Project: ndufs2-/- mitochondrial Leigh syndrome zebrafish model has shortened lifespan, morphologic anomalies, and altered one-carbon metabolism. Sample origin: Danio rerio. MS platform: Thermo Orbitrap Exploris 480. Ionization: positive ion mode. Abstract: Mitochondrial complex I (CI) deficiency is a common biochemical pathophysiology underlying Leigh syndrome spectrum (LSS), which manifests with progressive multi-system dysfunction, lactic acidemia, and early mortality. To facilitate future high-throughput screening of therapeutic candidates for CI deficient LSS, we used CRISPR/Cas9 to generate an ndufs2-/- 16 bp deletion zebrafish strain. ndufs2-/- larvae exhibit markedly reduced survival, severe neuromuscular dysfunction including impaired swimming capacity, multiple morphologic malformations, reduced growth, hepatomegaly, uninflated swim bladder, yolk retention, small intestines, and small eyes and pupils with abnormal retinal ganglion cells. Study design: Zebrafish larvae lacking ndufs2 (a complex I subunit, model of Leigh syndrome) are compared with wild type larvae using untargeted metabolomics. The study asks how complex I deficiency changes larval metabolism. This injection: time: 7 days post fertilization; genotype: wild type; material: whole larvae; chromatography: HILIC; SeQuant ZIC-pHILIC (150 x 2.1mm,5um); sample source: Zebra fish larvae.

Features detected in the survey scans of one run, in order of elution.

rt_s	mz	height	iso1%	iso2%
483	704.089	1.6e5	-	-
483	331.071	1.3e5	-	-
483	190.108	1.2e5	-	-
483	261.104	1.2e5	-	-
483	186.124	8.6e4	-	-
484	248.113	1.1e6	12	-
484	333.178	3.6e5	-	-
484	162.022	3.2e5	-	-
484	309.091	3.1e5	-	-
484	136.062	2.9e5	-	-
484	83.060	2.9e5	-	-
484	247.167	2.8e5	-	-
484	374.215	2.7e5	-	-
484	343.209	2.7e5	-	-
484	150.076	2.5e5	-	-
484	195.123	2.5e5	-	-
484	403.133	2.4e5	-	-
484	686.360	1.7e5	-	-
484	944.435	1.7e5	-	-
484	254.019	1.5e5	-	-
484	113.071	9.2e4	-	-
485	179.049	9.0e5	-	-
485	290.088	8.2e5	-	-
485	88.039	8.0e5	-	-
485	309.089	6.0e5	-	-
485	233.059	6.0e5	-	-
485	366.145	5.4e5	-	-
485	531.137	5.3e5	-	-
485	529.114	4.4e5	-	-
485	615.176	4.0e5	-	-
485	238.046	3.7e5	-	-
485	291.065	3.5e5	-	-
485	535.122	3.3e5	-	-
485	339.177	2.7e5	-	-
485	245.059	2.4e5	-	-
485	290.081	2.2e5	-	-
485	847.184	2.1e5	-	-
485	703.575	1.6e5	-	-
485	553.119	1.5e5	-	-
485	194.033	1.4e5	-	-
